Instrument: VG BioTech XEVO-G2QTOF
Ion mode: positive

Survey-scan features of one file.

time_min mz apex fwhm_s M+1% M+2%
5.43 549.186 8.4e2 1 - -
5.43 592.274 5.6e2 1 - -
5.43 435.253 1.6e3 3 28 -
5.43 1086.505 9.9e2 1 - -
5.43 1089.499 7.9e2 2 - -
5.43 297.171 6.9e2 2 - -
5.43 1123.495 1.9e3 1 - -
5.43 1350.625 1.4e3 1 - -
5.43 408.256 8.0e2 1 - -
5.43 359.172 7.1e2 3 - -
5.43 391.160 5.6e2 3 - -
5.44 1086.467 1.2e3 1 - -
5.44 1269.614 1.1e3 1 - -
5.44 1068.479 7.8e2 1 - -
5.44 1049.438 7.4e2 1 - -
5.44 1105.518 7.1e2 1 - -
5.44 287.232 7.0e2 1 - -
5.44 1270.661 1.5e3 1 - -
5.44 1123.528 1.3e3 1 - -
5.44 339.107 9.8e2 5 - -
5.44 738.348 9.2e2 1 - -
5.44 534.215 8.2e2 1 - -
5.44 1090.525 6.6e2 2 - -
5.44 1152.471 1.3e3 4 - -
5.44 171.096 8.4e2 1 - -
5.44 1288.696 6.5e2 1 - -
5.44 1183.474 1.1e3 1 - -
5.44 453.264 1.2e3 2 39 -
5.44 469.247 7.6e2 1 - -
5.44 1169.456 7.3e2 2 - -
5.45 1166.452 1.7e3 1 - -
5.45 435.250 1.2e3 1 - -
5.45 407.295 1.0e3 2 - -
5.45 405.272 1.0e3 1 - -
5.45 548.251 7.6e2 1 - -
5.45 439.279 7.4e2 1 - -
5.45 1193.467 6.4e2 2 - -
5.45 530.196 5.6e2 1 - -
5.45 293.191 5.4e2 1 - -
5.45 1185.450 1.3e3 1 38 -
5.45 483.320 7.1e2 2 - -
5.45 1090.512 6.6e2 1 51 -
5.45 1493.061 6.3e2 1 - -
5.45 709.369 5.9e2 1 - -
5.45 281.151 5.5e2 2 - -
5.45 1071.500 1.7e3 2 48 -
5.45 1192.953 1.2e3 5 - -
5.45 1049.455 1.1e3 1 - -
5.45 409.168 1.1e3 4 - -
5.45 487.252 8.7e2 1 - -
5.45 1042.544 7.8e2 4 - -
5.45 1151.449 7.6e2 1 - -
5.45 1201.937 7.3e2 1 - -
5.45 549.204 1.4e3 1 - -
5.45 586.226 1.2e3 8 - -
5.45 151.075 8.7e2 9 - -
5.45 1041.560 8.6e2 2 59 -
5.45 1053.486 7.5e2 3 - -
5.45 1169.483 7.1e2 1 - -
5.45 413.211 6.7e2 4 - -
5.45 239.179 6.2e2 1 - -
5.45 417.241 5.5e2 1 - -
5.45 1104.521 1.8e3 2 - -
5.45 1041.524 1.0e3 2 - -
5.45 1005.519 9.5e2 3 68 -
5.45 548.261 8.2e2 1 53 -
5.45 1023.516 7.8e2 3 - -
5.45 1068.488 7.7e2 1 - -
5.45 311.200 7.3e2 3 - -
5.45 1192.934 6.5e2 1 - -
5.45 501.326 6.2e2 0 - -
5.46 1192.451 1.0e3 4 - -
5.46 1068.466 9.2e2 1 - -
5.46 439.289 7.2e2 1 - -
5.46 1147.429 5.5e2 1 77 42
5.46 1493.044 5.5e2 1 119 -
5.46 1087.458 8.5e2 2 - -
5.46 171.090 6.6e2 2 - -
5.46 505.258 6.3e2 1 - -
5.46 1201.964 1.1e3 2 - -
5.46 1152.970 8.5e2 3 98 -
5.46 689.367 6.4e2 1 - -
5.46 1184.467 1.8e3 1 64 -
5.46 305.250 1.1e3 1 - -
5.46 653.249 9.6e2 1 - -
5.46 1089.514 7.2e2 1 - -
5.46 1193.950 7.0e2 6 - -
5.46 424.302 6.0e2 1 - -
5.46 1161.968 6.0e2 2 106 -
5.47 501.322 8.1e2 0 - -
5.47 398.136 6.5e2 1 - -
5.47 1183.944 5.5e2 3 - -
5.47 709.308 1.7e3 2 - -
5.47 1124.510 1.1e3 2 - -
5.47 1193.453 1.0e3 2 - -
5.47 287.235 8.6e2 1 - -
5.47 1152.456 8.6e2 1 97 46
5.47 1147.444 6.4e2 1 - -
5.47 314.138 9.3e2 2 - -
5.47 1462.090 7.7e2 5 66 -
5.47 1192.972 7.4e2 2 - -
5.47 567.221 6.9e2 1 - -
5.47 1462.595 6.6e2 3 - -
5.47 1087.522 5.7e2 1 - -
5.47 707.361 1.6e3 1 - -
5.47 1067.460 1.5e3 2 - -
5.47 425.293 7.4e2 1 - -
5.47 1161.471 6.8e2 5 - -
5.47 1453.087 6.7e2 2 - -
5.47 1071.494 7.4e2 1 - -
5.47 549.203 7.4e2 2 - -
5.47 281.154 7.3e2 4 - -
5.48 1197.487 7.8e2 3 91 -
5.48 1049.450 7.7e2 2 - -
5.48 1494.049 5.5e2 2 - -
5.48 1124.494 1.1e3 2 - -
5.48 301.219 8.1e2 1 - -
5.48 1024.528 6.1e2 2 - -
5.48 1185.448 1.2e3 2 38 -
5.48 1087.484 1.1e3 1 - -
5.48 529.184 1.1e3 1 - -
5.48 299.164 1.8e3 8 - -
5.48 1205.460 1.6e3 3 38 -
5.48 406.202 1.3e3 2 - -
5.48 407.299 1.1e3 3 - -
5.48 124.083 9.4e2 7 - -
5.48 1349.598 9.2e2 1 - -
5.48 586.238 7.6e2 2 - -
5.48 406.207 1.3e3 2 - -
5.48 205.070 7.0e2 3 - -
5.48 1193.969 6.3e2 2 - -
5.48 435.257 5.8e2 1 - -
5.49 1193.557 1.5e3 3 - -
5.49 505.269 1.5e3 2 - -
5.49 1067.472 1.3e3 3 - -
5.49 1041.543 1.2e3 2 - -
5.49 1129.401 9.4e2 2 - -
5.49 1161.981 8.2e2 1 - -
5.49 1201.950 1.4e3 1 - -
5.49 653.234 9.6e2 1 - -
5.49 765.363 9.4e2 1 - -
5.49 1105.513 8.3e2 1 - -
5.49 1161.493 6.9e2 1 - -
5.49 451.244 5.9e2 2 - -
5.49 1023.531 8.1e2 3 - -
5.49 314.143 7.5e2 1 - -
5.49 869.462 6.0e2 1 - -
5.49 171.090 5.7e2 2 - -
5.49 547.262 1.2e3 1 49 -
5.49 1087.502 8.4e2 1 - -
5.49 107.085 9.7e2 8 - -
5.49 1152.981 9.3e2 2 - -
5.49 267.211 7.0e2 4 - -
5.49 567.212 6.5e2 3 - -
5.49 1493.082 5.9e2 2 99 -
5.49 1032.503 5.7e2 1 - -
5.50 1194.566 1.1e3 2 - -
5.50 1166.406 7.3e2 1 101 -
5.50 689.381 6.1e2 1 - -
5.50 1365.568 5.5e2 1 - -
5.50 765.376 1.5e3 0 - -
5.50 1183.417 1.5e3 1 78 -
5.50 1367.635 9.9e2 1 - -
5.50 1105.470 8.2e2 2 - -
5.50 187.058 5.7e2 1 - -
5.50 1367.603 1.5e3 2 - -
5.50 1193.466 1.2e3 1 - -
5.50 469.257 9.1e2 2 - -
5.50 1031.501 7.6e2 3 - -
5.50 1493.578 6.2e2 1 54 -
5.50 1194.533 5.7e2 1 - -
5.50 407.208 5.4e2 2 - -
5.50 1041.538 9.3e2 3 - -
5.50 1124.519 8.1e2 2 - -
5.50 529.175 8.0e2 1 - -
5.50 406.213 7.3e2 1 - -
5.50 469.245 6.2e2 1 - -
5.50 869.453 5.8e2 1 - -
5.50 594.297 5.8e2 3 - -
5.51 505.273 1.2e3 4 - -
5.51 652.250 1.1e3 1 - -
5.51 529.189 9.4e2 4 - -
5.51 126.099 9.1e2 7 - -
5.51 441.283 7.5e2 1 - -
5.51 255.211 5.5e2 1 - -
5.51 1104.475 1.8e3 2 - -
5.51 487.262 1.0e3 4 20 -
5.51 706.344 8.5e2 2 - -
5.51 1267.638 5.7e2 1 - -
5.51 1185.432 1.0e3 1 - -
5.51 707.358 7.7e2 4 - -
5.51 444.313 6.1e2 1 - -
5.51 215.179 1.5e3 3 - -
5.51 1123.477 1.2e3 1 - -
5.51 1167.435 1.1e3 1 - -
5.51 285.221 1.1e3 4 - -
5.51 593.290 9.2e2 1 - -
5.51 199.148 5.5e2 2 - -
5.51 1493.059 5.5e2 1 - -
5.51 1365.566 8.6e2 1 93 -
5.51 1068.479 7.0e2 1 - -
5.51 1152.968 6.7e2 1 - -
5.52 1165.416 1.8e3 1 - -
5.52 766.381 7.6e2 1 - -
5.52 1105.500 1.4e3 1 - -
5.52 706.354 1.1e3 2 - -
5.52 1193.445 8.4e2 1 - -
5.52 1162.475 8.2e2 1 - -
5.52 269.226 8.1e2 2 - -
5.52 421.274 5.6e2 2 - -
5.52 1462.588 5.5e2 2 - -
5.52 303.230 5.8e2 2 - -
5.52 1201.959 1.1e3 2 - -
5.52 233.191 6.9e2 5 - -
5.53 1192.444 7.8e2 2 - -
5.53 529.198 5.6e2 1 - -
5.53 305.247 9.7e2 3 - -
5.53 173.134 5.5e2 1 - -
5.53 1161.979 7.0e2 1 48 -
5.53 269.230 6.7e2 1 - -
5.53 566.217 1.6e3 2 - -
5.53 1205.478 9.7e2 1 - -
5.53 1067.465 9.3e2 2 - -
5.54 1087.481 9.1e2 1 27 -
5.54 1167.428 7.1e2 1 - -
5.54 766.370 6.1e2 1 - -
5.54 171.089 5.8e2 2 - -
5.54 259.205 1.6e3 3 16 -
5.54 215.180 9.1e2 2 - -
5.54 526.274 1.5e3 5 - -
5.54 524.263 1.4e3 2 - -
5.54 556.272 7.0e2 3 - -
5.54 1104.486 1.7e3 2 - -
5.54 1166.450 1.3e3 0 - -
5.54 553.305 9.0e2 1 - -
5.54 1124.504 7.7e2 2 - -
5.54 171.092 5.7e2 1 - -
5.55 1087.491 7.1e2 1 - -
5.55 575.277 5.9e2 1 - -
5.55 1105.488 9.9e2 1 - -
5.55 215.175 5.9e2 2 - -
5.55 1204.426 1.5e3 1 - -
5.55 431.225 1.2e3 1 - -
5.55 450.242 8.0e2 1 - -
5.55 682.255 7.7e2 1 - -
5.55 739.360 6.4e2 1 - -
5.55 548.208 1.1e3 2 - -
5.55 1184.425 1.0e3 1 - -
5.55 739.343 8.4e2 4 42 -
5.55 765.358 7.3e2 1 - -
5.56 1104.510 1.1e3 1 - -
5.56 421.269 5.6e2 2 - -
5.56 1123.515 1.1e3 2 43 -
5.56 299.165 1.0e3 2 28 -
5.56 431.220 1.0e3 2 - -
5.56 450.227 7.9e2 1 - -
5.56 1204.483 1.6e3 1 - -
5.56 269.226 7.0e2 2 - -
5.56 553.298 6.2e2 4 - -
5.56 1103.499 1.8e3 1 - -
5.56 1165.425 9.7e2 2 - -
5.56 1201.950 6.9e2 1 - -
5.57 259.206 1.5e3 2 - -
5.57 1085.447 1.0e3 1 - -
5.57 682.245 9.1e2 3 - -
5.57 586.223 6.9e2 2 - -
5.57 1205.468 7.5e2 1 - -
5.57 287.237 1.0e3 4 - -
5.57 469.257 5.6e2 1 - -
5.57 450.235 7.8e2 1 - -
5.57 487.266 7.5e2 1 - -
5.57 319.226 7.4e2 1 - -
5.57 303.234 6.7e2 1 - -
5.57 1086.457 5.6e2 1 - -
5.57 443.316 7.4e2 2 - -
5.57 126.098 6.7e2 3 - -
5.58 259.205 1.8e3 3 - -
5.58 201.163 5.6e2 1 - -
5.58 423.287 9.8e2 1 - -
5.58 305.242 5.7e2 1 - -
5.58 526.267 1.5e3 1 18 -
5.58 547.203 1.6e3 1 - -
5.59 487.267 5.5e2 1 - -
5.59 586.236 6.6e2 3 - -
5.59 548.261 7.8e2 1 - -
5.59 443.307 5.5e2 2 - -
5.59 566.209 7.6e2 1 - -
5.60 625.256 9.4e2 2 - -
5.60 469.258 7.8e2 2 - -
5.60 526.270 1.1e3 2 - -
5.60 441.309 6.4e2 1 - -
5.61 707.361 5.8e2 1 - -
5.61 551.233 1.7e3 1 - -
5.61 709.308 1.3e3 3 - -
5.61 339.109 1.1e3 3 14 -
5.61 575.283 5.6e2 1 - -
5.61 301.217 1.6e3 2 23 -
5.61 548.257 1.1e3 2 - -
5.62 709.293 7.0e2 1 55 -
5.62 594.252 1.1e3 1 - -
5.62 305.247 9.2e2 2 - -
5.62 709.320 8.2e2 1 - -
5.62 229.184 5.8e2 2 - -
5.62 203.178 1.2e3 1 - -
5.62 575.298 5.5e2 1 - -
5.62 203.185 8.0e2 1 - -
5.62 1202.435 6.2e2 1 - -
5.62 565.219 1.0e3 1 - -
5.62 585.238 7.7e2 1 - -
5.63 592.293 5.9e2 2 - -
5.63 301.221 1.1e3 1 - -
5.63 575.284 9.0e2 1 - -
5.63 596.225 7.8e2 1 - -
5.63 229.175 6.9e2 1 - -
5.63 597.240 9.4e2 1 - -
5.63 187.064 5.6e2 0 - -
5.63 175.148 8.3e2 2 - -
5.63 203.179 1.2e3 2 - -
5.63 249.185 8.9e2 2 - -
5.63 233.189 7.3e2 1 - -
5.64 1071.495 8.5e2 2 - -
5.64 424.295 7.7e2 1 - -
5.64 269.227 6.6e2 3 - -
5.64 285.221 6.1e2 3 - -
5.64 339.105 7.6e2 3 - -
5.64 575.292 7.1e2 1 - -
5.64 576.289 6.4e2 2 - -
5.64 305.248 7.4e2 2 - -
5.64 597.244 6.8e2 1 26 -
5.64 181.123 6.7e2 1 - -
5.64 439.279 6.5e2 1 - -
5.65 719.327 5.4e2 2 - -
5.65 406.281 5.7e2 2 - -
5.65 454.267 1.2e3 3 - -
5.65 534.219 1.0e3 1 - -
5.65 435.254 1.7e3 3 - -
5.65 439.284 7.6e2 2 - -
5.65 365.134 7.4e2 1 - -
5.65 584.216 6.4e2 2 - -
5.66 215.179 1.0e3 2 - -
5.66 594.247 1.2e3 1 - -
5.66 175.148 7.2e2 1 - -
5.66 303.231 6.9e2 1 - -
5.66 233.192 8.6e2 3 - -
5.66 269.228 7.8e2 1 - -
5.66 471.270 5.5e2 1 - -
5.66 583.225 1.7e3 2 - -
5.66 576.299 1.2e3 3 - -
5.66 426.311 9.7e2 0 - -
5.66 233.188 9.5e2 1 - -
5.66 205.070 1.9e3 3 12 -
5.66 409.136 1.1e3 1 18 -
5.66 1073.542 5.7e2 1 - -
5.67 1073.516 1.3e3 1 - -
5.67 391.124 1.3e3 3 24 -
5.67 407.255 1.1e3 0 - -
5.67 169.050 7.3e2 3 - -
5.67 571.200 6.0e2 2 - -
5.67 594.311 1.9e3 3 - -
5.67 523.255 5.9e2 3 - -
5.67 1073.494 6.4e2 1 - -
5.67 426.303 1.0e3 1 - -
5.67 709.317 5.6e2 1 - -
5.67 406.207 5.4e2 2 - -
5.67 595.317 6.1e2 2 - -
5.67 259.206 1.0e3 4 - -
5.67 365.141 8.5e2 3 - -
5.68 109.028 7.3e2 3 - -
5.68 367.127 6.7e2 1 - -
5.68 173.153 6.0e2 3 - -
5.68 467.256 5.6e2 1 - -
5.68 187.060 1.6e3 3 - -
5.68 1073.519 1.4e3 1 - -
5.68 547.254 1.2e3 2 31 -
5.68 1237.572 8.2e2 1 - -
5.68 467.319 7.8e2 2 - -
5.68 99.080 6.6e2 2 - -
5.68 409.142 6.2e2 1 - -
5.68 417.245 5.4e2 1 - -
5.68 526.275 9.1e2 1 - -
5.68 571.189 7.9e2 2 - -
5.68 1103.481 6.4e2 1 - -
5.68 574.279 6.3e2 1 - -
5.68 1007.547 6.1e2 1 - -
5.68 535.231 1.4e3 2 18 -
5.68 127.039 1.4e3 7 - -
5.68 408.299 9.6e2 3 - -
5.68 261.222 7.8e2 2 - -
5.68 466.263 6.7e2 1 - -
5.69 293.212 1.0e3 3 18 -
5.69 409.135 9.0e2 1 - -
5.69 407.257 6.6e2 2 - -
5.69 709.308 6.1e2 1 - -
5.69 459.161 5.5e2 1 - -
5.69 444.321 1.1e3 3 28 -
5.69 426.303 7.6e2 1 - -
5.69 1074.527 7.1e2 2 - -
5.69 541.267 1.7e3 2 - -
5.69 317.176 5.5e2 1 - -
5.69 426.311 1.1e3 1 - -
